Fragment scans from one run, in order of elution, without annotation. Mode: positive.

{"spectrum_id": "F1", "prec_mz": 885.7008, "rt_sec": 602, "mz": [226.949, 301.137, 413.264, 414.268, 415.270, 419.059, 492.539, 494.565, 495.298, 495.566, 496.303, 496.571, 497.301], "I": [10, 5, 44, 18, 4, 3, 4, 58, 100, 30, 40, 4, 6]}

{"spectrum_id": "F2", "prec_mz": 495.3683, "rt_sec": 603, "mz": [115.003, 226.950, 242.282, 270.314, 297.881, 362.926, 382.261, 413.264, 415.802, 450.784, 453.796, 464.853, 478.659, 493.768], "I": [28, 100, 29, 55, 29, 29, 29, 35, 33, 31, 37, 29, 34, 31]}

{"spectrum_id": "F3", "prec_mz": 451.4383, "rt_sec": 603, "mz": [236.836, 313.224, 329.965, 410.261, 413.263, 414.269, 414.338, 431.269], "I": [3, 3, 3, 4, 100, 19, 4, 4]}

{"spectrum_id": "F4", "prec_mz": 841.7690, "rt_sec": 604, "mz": [226.947, 297.094, 301.139, 302.142, 329.037, 413.264, 414.270, 430.912, 451.373, 452.375, 477.317, 566.881, 568.824, 702.865], "I": [41, 9, 9, 10, 9, 100, 37, 16, 67, 18, 11, 19, 8, 9]}

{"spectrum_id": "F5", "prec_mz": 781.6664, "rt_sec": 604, "mz": [279.153, 301.139, 391.280, 392.282, 393.288, 413.263, 414.267, 415.268], "I": [4, 6, 76, 19, 4, 100, 22, 6]}

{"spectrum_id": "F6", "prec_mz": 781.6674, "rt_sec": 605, "mz": [301.138, 391.279, 392.283, 413.264, 414.267, 415.269], "I": [9, 88, 15, 100, 23, 3]}

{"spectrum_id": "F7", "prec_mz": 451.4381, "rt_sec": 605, "mz": [144.139, 184.887, 186.884, 225.917, 314.850, 334.940, 345.116, 381.292, 381.319, 393.217, 413.193, 413.263, 414.270, 431.284], "I": [10, 8, 11, 9, 9, 9, 8, 9, 9, 11, 10, 100, 42, 10]}

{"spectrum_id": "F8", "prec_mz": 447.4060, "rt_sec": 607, "mz": [193.787, 226.954, 242.925, 308.895, 314.834, 330.979, 341.224, 368.787, 379.919, 380.311, 381.292, 415.041, 444.310, 445.276], "I": [78, 66, 100, 76, 74, 66, 71, 69, 69, 74, 83, 79, 78, 90]}

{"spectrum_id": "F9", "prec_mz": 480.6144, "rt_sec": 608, "mz": [172.118, 179.206, 226.254, 245.983, 330.824, 341.239, 347.810, 353.801, 378.733, 412.773, 413.261, 414.267, 440.480, 477.321], "I": [31, 27, 32, 26, 29, 27, 25, 29, 39, 31, 100, 58, 26, 51]}

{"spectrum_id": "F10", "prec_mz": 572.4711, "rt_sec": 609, "mz": [202.120, 220.131, 231.122, 235.133, 248.132, 250.132, 267.141, 317.162, 362.921, 400.258, 401.241, 440.805, 459.203, 530.514], "I": [100, 59, 35, 32, 34, 33, 34, 50, 48, 34, 34, 44, 33, 34]}

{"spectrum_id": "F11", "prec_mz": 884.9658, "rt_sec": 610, "mz": [152.978, 167.098, 226.949, 239.930, 393.305, 412.308, 413.264, 414.773, 494.299, 494.563, 495.567, 496.576, 609.791, 882.573], "I": [9, 9, 14, 8, 9, 9, 15, 9, 9, 100, 41, 19, 8, 13]}

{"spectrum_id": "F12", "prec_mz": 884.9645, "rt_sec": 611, "mz": [121.024, 226.950, 227.954, 413.263, 462.815, 466.527, 472.818, 492.550, 493.574, 494.565, 495.301, 495.572, 496.573, 716.300], "I": [8, 9, 7, 12, 9, 8, 7, 7, 8, 100, 9, 28, 11, 9]}

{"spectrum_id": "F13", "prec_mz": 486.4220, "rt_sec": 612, "mz": [118.049, 166.085, 172.114, 224.106, 226.951, 245.088, 246.133, 352.813, 374.229, 385.667, 415.861, 439.134, 460.216, 483.530], "I": [11, 10, 100, 12, 9, 10, 12, 10, 36, 9, 10, 10, 11, 11]}

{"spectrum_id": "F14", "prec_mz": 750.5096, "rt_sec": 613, "mz": [226.949, 413.261, 631.403, 693.346, 694.354, 695.353, 709.380, 710.382, 711.378, 712.386, 713.380], "I": [7, 9, 3, 8, 6, 3, 100, 44, 68, 20, 4]}

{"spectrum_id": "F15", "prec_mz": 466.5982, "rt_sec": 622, "mz": [158.960, 194.120, 222.106, 241.273, 282.311, 362.910, 400.804, 447.410, 451.724, 463.262, 463.309, 463.775, 464.284, 464.558], "I": [100, 43, 49, 53, 43, 43, 61, 54, 50, 70, 46, 72, 51, 46]}

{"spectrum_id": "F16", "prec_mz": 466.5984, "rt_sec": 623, "mz": [158.965, 184.885, 214.250, 222.108, 243.284, 254.901, 279.898, 329.239, 332.969, 334.817, 346.897, 398.909, 400.820, 425.103], "I": [100, 54, 63, 92, 96, 55, 66, 72, 51, 66, 62, 70, 63, 57]}

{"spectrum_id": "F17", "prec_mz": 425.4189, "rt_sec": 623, "mz": [222.019, 224.905, 297.219, 310.870, 326.806, 329.232, 353.673, 357.154, 358.230, 358.947, 378.403, 382.207, 385.177, 422.841], "I": [100, 75, 63, 64, 66, 73, 63, 78, 90, 66, 69, 61, 76, 92]}

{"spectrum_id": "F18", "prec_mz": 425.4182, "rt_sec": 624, "mz": [173.016, 187.029, 200.947, 218.925, 282.923, 305.879, 378.249, 384.733], "I": [83, 100, 68, 66, 66, 79, 94, 68]}

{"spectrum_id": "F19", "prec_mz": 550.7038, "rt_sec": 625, "mz": [117.134, 140.955, 242.952, 259.110, 277.171, 298.878, 479.671, 483.935, 493.544, 498.508, 509.312, 510.303, 548.347, 548.830], "I": [55, 51, 51, 61, 52, 53, 60, 70, 52, 51, 100, 70, 67, 72]}

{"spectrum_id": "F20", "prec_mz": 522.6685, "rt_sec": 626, "mz": [181.084, 184.887, 203.901, 238.899, 265.920, 271.893, 355.022, 387.878, 388.854, 413.262, 520.320, 520.583, 520.737, 521.155], "I": [33, 100, 42, 29, 30, 40, 30, 35, 31, 41, 38, 45, 38, 36]}

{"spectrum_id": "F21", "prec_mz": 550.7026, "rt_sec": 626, "mz": [184.885, 226.948, 260.027, 282.315, 298.346, 299.346, 300.346, 312.297, 313.317, 346.961, 350.947, 396.220, 488.341, 537.990], "I": [56, 71, 60, 60, 100, 65, 67, 56, 61, 64, 58, 71, 54, 61]}

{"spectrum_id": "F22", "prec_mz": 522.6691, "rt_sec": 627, "mz": [147.115, 162.120, 184.887, 226.960, 252.879, 320.864, 374.107, 384.217, 388.851, 390.209, 433.383, 518.831, 520.528, 520.576], "I": [44, 41, 56, 48, 39, 100, 37, 48, 90, 37, 41, 45, 45, 44]}

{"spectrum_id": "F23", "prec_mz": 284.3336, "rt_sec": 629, "mz": [135.052, 150.128, 173.859, 186.991, 202.864, 216.916, 221.148, 222.906, 230.856, 230.989, 242.266, 256.158, 264.885, 266.279], "I": [83, 67, 100, 76, 80, 67, 81, 72, 67, 70, 76, 65, 69, 81]}

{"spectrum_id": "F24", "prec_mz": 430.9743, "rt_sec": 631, "mz": [158.964, 173.215, 182.894, 184.885, 217.787, 226.950, 227.953, 228.957, 252.872, 282.886, 311.288, 320.865, 415.292, 429.329], "I": [19, 7, 7, 7, 9, 100, 10, 7, 17, 7, 11, 9, 7, 17]}

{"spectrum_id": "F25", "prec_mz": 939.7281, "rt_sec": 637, "mz": [196.160, 226.947, 303.191, 430.919, 498.899, 522.601, 535.269, 579.246, 632.403, 634.883, 661.408, 702.867, 722.425, 936.560], "I": [27, 100, 24, 48, 43, 25, 34, 31, 51, 26, 51, 30, 26, 42]}

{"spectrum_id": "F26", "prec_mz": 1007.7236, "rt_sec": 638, "mz": [226.948, 238.852, 390.857, 430.911, 439.244, 466.546, 686.749, 702.859, 937.735, 939.588, 940.597, 941.599, 942.618, 944.656], "I": [12, 6, 6, 8, 7, 6, 5, 6, 7, 100, 94, 14, 12, 7]}

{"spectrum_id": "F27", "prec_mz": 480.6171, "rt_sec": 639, "mz": [160.073, 219.178, 226.244, 317.146, 330.074, 333.126, 335.148, 371.168, 381.293, 441.296, 445.027, 464.521, 478.271, 478.826], "I": [90, 95, 80, 73, 85, 75, 80, 78, 73, 80, 100, 98, 88, 81]}

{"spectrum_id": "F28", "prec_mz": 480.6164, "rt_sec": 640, "mz": [158.962, 203.138, 210.094, 226.957, 242.282, 254.282, 276.949, 332.817, 348.776, 359.985, 373.199, 441.295, 477.820, 478.264], "I": [66, 84, 84, 93, 71, 80, 66, 79, 87, 62, 66, 100, 66, 77]}

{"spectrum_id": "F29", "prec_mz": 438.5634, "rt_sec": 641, "mz": [242.295, 252.869, 253.876, 254.905, 257.846, 270.321, 354.695, 362.334, 369.288, 371.157, 399.276, 435.228, 435.336, 436.467], "I": [100, 60, 78, 77, 60, 72, 60, 57, 62, 63, 57, 57, 60, 63]}

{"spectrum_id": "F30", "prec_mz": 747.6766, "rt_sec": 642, "mz": [693.345, 694.352, 709.381, 710.383, 711.381, 712.382], "I": [4, 4, 100, 41, 36, 4]}

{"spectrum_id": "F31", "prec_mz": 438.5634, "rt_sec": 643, "mz": [173.141, 178.211, 186.889, 214.259, 215.251, 277.168, 318.993, 322.859, 331.189, 353.123, 359.751, 371.150, 372.012, 430.917], "I": [50, 52, 57, 55, 50, 56, 51, 53, 52, 51, 56, 100, 51, 52]}

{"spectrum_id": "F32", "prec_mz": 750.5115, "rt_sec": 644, "mz": [693.348, 709.378, 710.383, 711.379, 712.379, 713.386, 747.569], "I": [6, 100, 45, 54, 16, 4, 4]}

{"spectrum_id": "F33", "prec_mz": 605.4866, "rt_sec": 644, "mz": [166.158, 179.056, 184.890, 197.089, 200.947, 226.951, 227.968, 311.009, 381.150, 382.140, 493.271, 546.473, 569.868, 603.402], "I": [32, 35, 36, 33, 57, 75, 32, 32, 40, 32, 60, 32, 41, 100]}

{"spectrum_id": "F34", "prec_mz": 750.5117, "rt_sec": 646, "mz": [226.951, 693.346, 709.378, 710.379, 711.377, 712.382, 713.385], "I": [3, 3, 100, 48, 54, 16, 5]}

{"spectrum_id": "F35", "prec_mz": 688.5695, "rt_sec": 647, "mz": [158.959, 187.074, 205.083, 226.952, 233.080, 251.090, 269.105, 362.923, 516.328, 519.304, 556.774, 628.442, 685.432, 686.455], "I": [34, 43, 42, 76, 38, 100, 39, 50, 67, 33, 33, 41, 95, 93]}

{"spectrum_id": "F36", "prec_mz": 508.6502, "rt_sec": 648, "mz": [226.951, 238.902, 244.885, 284.116, 339.854, 381.232, 444.864, 487.282, 488.774, 505.527, 505.809, 506.310, 506.543, 506.569], "I": [100, 61, 36, 37, 36, 44, 40, 43, 44, 38, 36, 38, 48, 62]}

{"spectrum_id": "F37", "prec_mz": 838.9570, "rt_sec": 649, "mz": [158.964, 218.918, 226.950, 227.951, 294.941, 362.924, 364.934, 430.911, 566.890, 634.882, 702.865, 767.910, 770.854, 774.531], "I": [23, 11, 100, 15, 19, 22, 12, 18, 36, 24, 27, 13, 10, 14]}

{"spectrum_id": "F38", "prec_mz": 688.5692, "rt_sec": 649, "mz": [158.963, 205.086, 223.093, 226.947, 233.078, 251.092, 263.120, 516.332, 628.453, 631.412, 632.409, 685.433, 686.454, 686.526], "I": [40, 41, 47, 64, 43, 100, 37, 54, 56, 33, 36, 89, 94, 34]}

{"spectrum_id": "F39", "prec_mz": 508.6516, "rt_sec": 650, "mz": [69.052, 138.926, 226.966, 256.247, 281.104, 306.892, 320.868, 362.341, 412.264, 441.968, 488.260, 505.332, 505.358, 506.346], "I": [57, 54, 58, 61, 56, 92, 57, 67, 70, 58, 66, 57, 56, 100]}

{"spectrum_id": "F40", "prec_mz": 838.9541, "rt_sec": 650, "mz": [158.963, 226.949, 227.949, 362.925, 430.911, 498.895, 499.919, 566.882, 568.929, 593.687, 634.864, 635.873, 702.871, 770.854], "I": [21, 100, 13, 16, 14, 18, 10, 21, 14, 10, 19, 18, 15, 14]}

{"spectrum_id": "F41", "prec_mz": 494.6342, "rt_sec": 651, "mz": [224.982, 226.950, 228.955, 270.316, 288.917, 294.940, 326.900, 362.923, 423.488, 430.909, 455.315, 461.210, 492.546, 492.669], "I": [9, 100, 9, 21, 11, 10, 10, 11, 9, 16, 11, 9, 31, 9]}

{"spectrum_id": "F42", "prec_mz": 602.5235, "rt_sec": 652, "mz": [161.058, 179.070, 189.050, 207.064, 208.070, 225.074, 226.948, 294.936, 377.184, 433.256, 490.311, 493.276, 545.377, 600.426], "I": [27, 77, 21, 71, 24, 100, 39, 26, 21, 74, 35, 47, 60, 38]}

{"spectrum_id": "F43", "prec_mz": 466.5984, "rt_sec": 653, "mz": [214.251, 221.119, 242.278, 243.281, 244.300, 259.912, 294.946, 333.007, 350.805, 379.202, 399.249, 445.885, 464.293, 464.529], "I": [85, 70, 75, 74, 94, 72, 74, 72, 81, 70, 77, 100, 85, 81]}

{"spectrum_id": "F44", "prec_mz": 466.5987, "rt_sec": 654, "mz": [158.963, 169.016, 207.893, 226.951, 242.286, 298.009, 315.339, 338.275, 354.973, 364.953, 420.786, 464.327, 464.512, 465.026], "I": [100, 68, 52, 67, 52, 48, 63, 67, 53, 51, 49, 65, 57, 54]}

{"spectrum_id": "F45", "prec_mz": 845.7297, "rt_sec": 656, "mz": [158.964, 217.080, 226.951, 279.084, 280.079, 297.105, 306.892, 498.907, 673.466, 675.466, 733.482, 786.654, 787.591, 842.639], "I": [34, 27, 39, 100, 38, 47, 27, 26, 42, 24, 26, 22, 26, 38]}

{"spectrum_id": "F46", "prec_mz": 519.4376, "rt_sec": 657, "mz": [162.058, 226.950, 242.282, 247.048, 297.126, 333.169, 407.241, 408.256, 443.194, 455.318, 463.318, 499.236, 515.978, 517.530], "I": [35, 42, 69, 39, 44, 36, 100, 38, 41, 39, 36, 42, 36, 44]}

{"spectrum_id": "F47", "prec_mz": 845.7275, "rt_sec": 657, "mz": [158.961, 207.098, 226.950, 261.071, 279.083, 280.094, 297.095, 332.196, 673.460, 735.496, 785.589, 786.592, 842.654, 843.652], "I": [70, 44, 100, 42, 73, 53, 66, 46, 45, 42, 43, 36, 37, 74]}

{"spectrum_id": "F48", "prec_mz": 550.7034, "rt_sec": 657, "mz": [158.960, 278.162, 279.744, 298.341, 427.918, 445.770, 455.330, 458.870, 461.243, 508.544, 525.351, 537.993, 543.862, 548.336], "I": [95, 48, 49, 49, 49, 51, 63, 56, 56, 100, 48, 56, 48, 91]}

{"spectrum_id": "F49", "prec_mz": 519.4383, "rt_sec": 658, "mz": [127.151, 216.921, 226.951, 266.930, 270.311, 295.112, 345.853, 381.833, 407.240, 430.912, 495.570, 516.494, 517.172, 517.380], "I": [47, 36, 39, 42, 56, 94, 37, 38, 100, 40, 39, 44, 37, 57]}

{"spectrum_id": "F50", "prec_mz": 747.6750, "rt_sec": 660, "mz": [158.965, 174.201, 226.949, 320.862, 464.893, 693.347, 694.353, 704.470, 709.379, 710.383, 710.560, 711.377, 712.378, 744.826], "I": [3, 3, 8, 3, 3, 10, 4, 4, 100, 45, 3, 39, 11, 5]}

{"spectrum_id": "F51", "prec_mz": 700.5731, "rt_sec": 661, "mz": [158.962, 173.060, 226.950, 256.134, 274.140, 320.149, 362.923, 430.910, 498.901, 528.323, 566.883, 588.345, 640.454, 641.457], "I": [20, 14, 100, 21, 35, 30, 29, 53, 14, 42, 18, 21, 49, 25]}

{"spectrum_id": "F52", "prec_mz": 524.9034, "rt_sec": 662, "mz": [184.889, 213.101, 250.880, 252.876, 270.315, 281.849, 320.857, 388.844, 456.834, 522.596, 523.286], "I": [5, 3, 4, 5, 10, 3, 7, 3, 6, 100, 3]}

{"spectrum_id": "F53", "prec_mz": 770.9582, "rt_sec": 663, "mz": [158.960, 216.918, 226.949, 227.949, 316.190, 362.925, 430.909, 498.898, 536.958, 566.889, 594.859, 634.866, 700.466, 702.853], "I": [25, 10, 100, 11, 10, 22, 25, 36, 11, 24, 10, 17, 21, 19]}

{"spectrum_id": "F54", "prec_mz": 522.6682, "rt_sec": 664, "mz": [184.886, 226.225, 226.836, 282.306, 320.828, 320.861, 385.176, 407.241, 436.477, 492.552, 501.153, 519.361, 520.368, 520.578], "I": [30, 13, 12, 11, 13, 34, 19, 11, 11, 13, 11, 78, 100, 34]}

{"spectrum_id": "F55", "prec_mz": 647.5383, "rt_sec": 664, "mz": [115.054, 158.962, 174.934, 209.105, 226.948, 236.131, 287.996, 423.196, 442.876, 526.779, 535.318, 578.873, 616.428, 645.496], "I": [37, 60, 59, 36, 84, 43, 37, 83, 81, 41, 100, 43, 40, 82]}

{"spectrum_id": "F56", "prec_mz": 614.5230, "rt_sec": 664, "mz": [122.096, 226.977, 366.797, 373.213, 390.187, 456.842, 474.748, 502.312, 503.309, 558.495, 559.384, 611.419, 612.424, 612.940], "I": [23, 24, 23, 26, 37, 28, 29, 100, 28, 26, 24, 39, 27, 30]}

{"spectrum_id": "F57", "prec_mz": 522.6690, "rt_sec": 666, "mz": [184.888, 252.856, 270.313, 284.861, 318.872, 320.863, 368.390, 456.845, 474.832, 518.826, 519.365, 520.178, 520.365, 520.574], "I": [40, 26, 49, 24, 21, 30, 26, 27, 23, 26, 100, 24, 74, 60]}

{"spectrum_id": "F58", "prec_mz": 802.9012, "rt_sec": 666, "mz": [138.148, 158.961, 226.951, 344.840, 348.902, 362.929, 363.919, 430.911, 498.900, 500.923, 504.717, 566.890, 736.520, 737.417], "I": [11, 29, 100, 10, 10, 36, 10, 17, 38, 10, 12, 11, 10, 14]}

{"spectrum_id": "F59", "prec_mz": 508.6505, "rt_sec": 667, "mz": [184.885, 208.942, 226.958, 232.975, 252.875, 270.319, 284.293, 286.314, 334.846, 443.317, 465.112, 469.336, 506.553, 506.592], "I": [37, 50, 78, 41, 48, 38, 41, 55, 44, 42, 41, 100, 74, 62]}

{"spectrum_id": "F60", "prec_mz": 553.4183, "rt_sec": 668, "mz": [216.977, 227.006, 386.257, 407.407, 441.323, 497.398, 498.401, 499.399, 550.759, 551.469, 551.508, 551.765], "I": [3, 5, 3, 4, 8, 100, 18, 5, 36, 3, 3, 28]}

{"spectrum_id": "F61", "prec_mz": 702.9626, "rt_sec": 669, "mz": [135.036, 158.999, 227.005, 256.187, 302.216, 363.009, 375.284, 431.017, 432.009, 499.024, 532.721, 567.021, 589.519, 700.644], "I": [8, 20, 100, 9, 8, 8, 8, 52, 10, 8, 9, 7, 12, 22]}

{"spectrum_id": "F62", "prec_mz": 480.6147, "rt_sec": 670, "mz": [131.028, 175.989, 201.872, 242.307, 254.296, 329.403, 347.100, 347.260, 347.876, 373.290, 441.403, 477.440], "I": [60, 72, 74, 86, 67, 62, 67, 62, 72, 100, 47, 72]}

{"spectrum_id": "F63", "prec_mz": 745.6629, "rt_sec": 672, "mz": [158.962, 226.952, 227.956, 362.917, 388.136, 430.923, 521.320, 602.844, 633.380, 633.429, 634.405, 693.346, 709.380, 710.400], "I": [19, 25, 11, 11, 13, 15, 18, 11, 14, 16, 13, 13, 100, 22]}

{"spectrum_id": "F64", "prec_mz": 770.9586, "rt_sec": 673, "mz": [135.034, 159.002, 227.003, 264.819, 295.009, 320.943, 324.385, 347.144, 363.010, 431.018, 499.021, 567.018, 635.030, 701.672], "I": [10, 34, 100, 11, 25, 16, 14, 11, 19, 52, 34, 33, 36, 13]}

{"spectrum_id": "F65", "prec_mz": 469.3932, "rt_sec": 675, "mz": [159.037, 227.058, 282.036, 318.163, 318.902, 352.981, 410.308, 438.473, 438.994, 466.548, 466.757, 466.931, 467.326, 467.759], "I": [11, 11, 11, 11, 11, 15, 12, 16, 12, 10, 100, 12, 15, 98]}

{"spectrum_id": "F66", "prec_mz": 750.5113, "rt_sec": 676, "mz": [227.057, 380.141, 636.745, 693.678, 695.682, 709.725, 710.725, 711.723, 712.730, 746.929, 747.195, 747.935, 748.202, 748.937], "I": [23, 12, 12, 11, 17, 100, 58, 63, 18, 13, 11, 33, 16, 28]}

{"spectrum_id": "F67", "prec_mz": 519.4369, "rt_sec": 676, "mz": [122.114, 172.196, 227.061, 321.010, 334.324, 381.824, 385.380, 436.042, 449.398, 479.197, 486.366, 488.770, 516.681, 516.726], "I": [67, 75, 78, 82, 100, 65, 100, 69, 75, 80, 73, 71, 80, 71]}

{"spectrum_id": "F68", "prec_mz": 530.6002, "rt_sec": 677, "mz": [159.040, 188.194, 227.060, 228.065, 279.228, 318.074, 328.071, 363.096, 364.099, 406.406, 486.585, 498.065, 499.139, 529.030], "I": [23, 11, 100, 27, 11, 15, 17, 19, 12, 13, 12, 14, 18, 12]}

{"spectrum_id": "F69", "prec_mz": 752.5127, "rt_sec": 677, "mz": [217.026, 227.059, 265.056, 363.104, 448.118, 479.511, 484.129, 662.275, 693.677, 709.720, 710.724, 711.721, 712.720, 713.726], "I": [9, 41, 9, 11, 13, 9, 9, 9, 16, 100, 75, 53, 28, 21]}

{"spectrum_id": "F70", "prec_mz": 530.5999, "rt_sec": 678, "mz": [159.040, 227.062, 228.094, 243.035, 301.365, 316.953, 334.972, 352.968, 363.100, 431.134, 465.311, 488.057, 497.538, 528.800], "I": [29, 100, 8, 9, 11, 10, 8, 9, 24, 9, 8, 9, 12, 8]}

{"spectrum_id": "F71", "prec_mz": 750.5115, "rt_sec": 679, "mz": [227.058, 363.106, 552.011, 567.155, 635.756, 695.666, 709.723, 710.719, 711.719, 711.804, 712.719, 747.931, 748.208, 748.933], "I": [13, 11, 10, 10, 29, 10, 100, 70, 48, 10, 22, 22, 11, 45]}

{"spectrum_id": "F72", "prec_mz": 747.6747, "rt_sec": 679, "mz": [84.964, 201.045, 444.034, 448.106, 633.738, 635.749, 636.764, 637.755, 693.684, 709.722, 710.727, 711.717, 745.172, 745.912], "I": [10, 10, 10, 12, 19, 12, 15, 11, 12, 100, 57, 38, 17, 30]}

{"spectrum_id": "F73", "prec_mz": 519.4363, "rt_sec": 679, "mz": [137.122, 227.061, 250.279, 293.196, 309.348, 319.111, 353.062, 407.461, 427.154, 516.773, 517.011, 517.566, 517.615, 517.789], "I": [35, 50, 39, 57, 54, 44, 42, 42, 41, 60, 38, 42, 100, 48]}

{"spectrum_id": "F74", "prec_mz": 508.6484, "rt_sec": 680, "mz": [129.013, 159.042, 217.030, 227.061, 244.061, 284.966, 302.141, 304.181, 324.361, 374.362, 469.553, 489.735, 506.047, 506.766], "I": [45, 45, 49, 65, 42, 51, 46, 62, 43, 53, 100, 46, 59, 82]}

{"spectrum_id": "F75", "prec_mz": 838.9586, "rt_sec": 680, "mz": [227.060, 228.061, 279.217, 363.100, 431.122, 470.069, 499.134, 551.858, 567.160, 568.164, 635.190, 703.208, 704.209, 771.206], "I": [100, 11, 17, 22, 17, 10, 10, 13, 31, 10, 17, 29, 22, 11]}

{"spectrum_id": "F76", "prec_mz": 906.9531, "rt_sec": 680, "mz": [159.041, 227.060, 279.235, 349.292, 363.100, 431.118, 432.134, 499.141, 567.158, 635.178, 703.204, 771.222, 839.240, 839.371], "I": [33, 100, 10, 24, 35, 23, 9, 22, 11, 27, 23, 9, 20, 10]}

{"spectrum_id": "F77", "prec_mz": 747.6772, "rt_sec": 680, "mz": [227.063, 307.084, 407.113, 521.558, 524.567, 601.173, 633.742, 635.754, 637.773, 709.725, 710.733, 711.720, 745.189, 745.916], "I": [21, 10, 10, 12, 12, 10, 13, 16, 14, 100, 61, 34, 22, 18]}

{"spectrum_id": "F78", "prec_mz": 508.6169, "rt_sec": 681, "mz": [159.042, 184.977, 227.065, 241.022, 337.100, 377.929, 439.361, 455.131, 459.174, 462.323, 471.554, 499.581, 506.685, 506.851], "I": [57, 57, 100, 57, 60, 54, 70, 54, 66, 61, 60, 53, 55, 59]}

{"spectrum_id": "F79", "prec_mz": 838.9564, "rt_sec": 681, "mz": [102.112, 159.039, 227.060, 228.062, 279.216, 363.098, 431.121, 567.163, 568.166, 635.183, 703.207, 728.870, 771.210, 838.961], "I": [6, 27, 100, 8, 9, 30, 11, 24, 7, 17, 14, 8, 10, 11]}

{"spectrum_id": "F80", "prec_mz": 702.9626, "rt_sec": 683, "mz": [159.040, 160.070, 227.061, 287.336, 295.082, 363.103, 393.468, 431.121, 432.132, 499.142, 567.159, 611.012, 699.324, 699.823], "I": [51, 10, 100, 10, 20, 33, 11, 84, 18, 27, 26, 11, 18, 27]}

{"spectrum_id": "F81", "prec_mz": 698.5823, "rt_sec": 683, "mz": [159.037, 160.040, 227.061, 235.238, 262.989, 356.737, 363.100, 425.338, 431.122, 499.139, 560.118, 567.162, 596.442, 696.991], "I": [16, 14, 100, 14, 15, 14, 20, 13, 55, 28, 15, 18, 13, 16]}

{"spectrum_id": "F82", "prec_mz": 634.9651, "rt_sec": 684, "mz": [157.070, 159.038, 227.060, 363.099, 369.129, 372.418, 410.385, 431.122, 431.175, 432.118, 433.144, 499.143, 553.639, 631.754], "I": [9, 37, 100, 38, 8, 8, 8, 67, 14, 12, 10, 11, 9, 14]}

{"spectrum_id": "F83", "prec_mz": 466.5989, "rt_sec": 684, "mz": [91.027, 115.116, 159.040, 219.199, 227.060, 259.020, 261.075, 315.265, 384.957, 386.376, 403.937, 430.993, 431.865, 464.742], "I": [64, 59, 72, 59, 100, 63, 59, 66, 70, 75, 66, 86, 81, 86]}

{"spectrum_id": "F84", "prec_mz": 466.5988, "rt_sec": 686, "mz": [91.034, 138.159, 201.050, 227.051, 260.239, 265.243, 266.084, 300.277, 353.971, 367.426, 401.332, 423.418, 464.482, 464.735], "I": [73, 71, 88, 71, 95, 80, 59, 100, 63, 63, 59, 76, 66, 49]}

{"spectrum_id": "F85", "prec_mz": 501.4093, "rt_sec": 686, "mz": [159.038, 161.041, 227.061, 228.061, 249.294, 252.998, 293.107, 295.081, 321.013, 363.100, 364.096, 446.331, 498.502, 499.603], "I": [18, 8, 100, 10, 8, 11, 8, 10, 15, 34, 10, 8, 9, 9]}

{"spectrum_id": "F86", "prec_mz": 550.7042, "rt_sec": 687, "mz": [100.086, 129.017, 157.072, 173.044, 227.056, 244.057, 478.342, 483.699, 508.790, 509.790, 547.655, 548.126, 549.067, 549.098], "I": [39, 40, 36, 48, 54, 35, 36, 42, 100, 48, 42, 89, 46, 40]}

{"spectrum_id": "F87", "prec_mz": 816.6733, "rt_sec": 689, "mz": [227.005, 239.960, 249.170, 287.162, 293.242, 305.176, 306.180, 323.186, 431.018, 647.530, 747.756, 748.787, 760.668, 800.358], "I": [100, 52, 79, 60, 60, 62, 68, 60, 57, 47, 46, 47, 49, 47]}

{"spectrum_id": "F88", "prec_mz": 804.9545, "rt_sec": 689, "mz": [146.158, 159.004, 227.003, 242.973, 295.004, 363.010, 363.076, 431.010, 497.934, 499.019, 549.461, 567.026, 635.027, 754.489], "I": [10, 11, 100, 10, 8, 12, 8, 25, 10, 32, 8, 12, 14, 9]}

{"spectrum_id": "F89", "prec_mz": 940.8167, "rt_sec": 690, "mz": [158.964, 226.951, 270.981, 302.178, 362.920, 430.915, 494.563, 498.903, 500.217, 634.875, 702.872, 770.854, 829.579, 880.676], "I": [37, 100, 11, 13, 39, 25, 16, 14, 11, 35, 19, 17, 12, 12]}

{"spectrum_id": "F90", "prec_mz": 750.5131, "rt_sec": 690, "mz": [226.951, 362.927, 430.912, 635.436, 693.345, 709.383, 710.383, 711.381, 712.386, 746.836, 747.572, 747.849, 748.579, 750.515], "I": [18, 15, 13, 12, 14, 100, 58, 68, 33, 18, 36, 28, 20, 14]}

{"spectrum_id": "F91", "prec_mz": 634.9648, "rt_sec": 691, "mz": [158.963, 226.951, 227.953, 362.927, 363.940, 430.914, 431.918, 498.903, 521.302, 522.314, 523.323, 524.332, 566.882, 633.435], "I": [22, 100, 13, 80, 9, 58, 11, 27, 9, 9, 19, 13, 18, 39]}

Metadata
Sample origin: Cyanobacteria
MS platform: maXis
Preparation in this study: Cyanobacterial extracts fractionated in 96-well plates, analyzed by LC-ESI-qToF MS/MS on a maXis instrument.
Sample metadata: method: LC-ESI-qToF MS/MS, maXis
Dataset: Cyanobacteria
Accession: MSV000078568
